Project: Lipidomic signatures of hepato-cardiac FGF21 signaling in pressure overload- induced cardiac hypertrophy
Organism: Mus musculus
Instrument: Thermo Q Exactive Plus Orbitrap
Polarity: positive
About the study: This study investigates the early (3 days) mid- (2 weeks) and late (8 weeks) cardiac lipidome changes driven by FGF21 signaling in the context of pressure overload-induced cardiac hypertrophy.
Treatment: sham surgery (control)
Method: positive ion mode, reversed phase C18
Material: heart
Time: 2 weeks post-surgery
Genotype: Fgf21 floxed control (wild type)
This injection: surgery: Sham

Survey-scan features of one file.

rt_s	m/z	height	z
928	230.2474	2.5e5	-
928	482.4044	2.3e5	-
930	928.8072	3.0e6	1
930	849.6942	2.9e6	-
930	827.7132	2.9e6	1
930	996.7744	2.3e6	1
930	629.5511	1.1e6	1
930	885.7425	8.7e5	-
930	958.7858	7.0e5	-
930	330.3358	2.6e5	-
930	279.1584	2.2e5	-
930	660.4895	1.8e5	-
932	186.0578	2.4e6	-
932	274.2733	1.2e6	-
932	302.3045	3.8e5	-
934	980.8362	3.0e6	1
934	994.8420	2.9e6	-
934	952.8052	1.3e6	-
934	754.6919	1.0e6	-
934	300.1437	4.4e5	-
934	286.3095	2.8e5	-
934	537.5349	2.8e5	-
934	195.1223	2.8e5	-
936	780.7071	2.7e6	1
936	597.4868	2.4e6	-
936	937.7721	1.5e6	-
936	902.7045	5.0e5	-
936	199.1800	2.5e5	-
936	362.2162	2.2e5	-
936	153.1382	1.8e5	-
938	961.7954	2.2e6	-
938	950.7962	1.9e6	-
938	925.7244	1.8e6	1
938	987.8118	1.7e6	-
938	1018.8457	1.0e6	-
938	605.5505	1.0e6	-
938	1042.8780	9.4e5	1
938	1004.8360	8.3e5	-
938	963.7923	7.7e5	-
940	972.7741	2.8e6	1
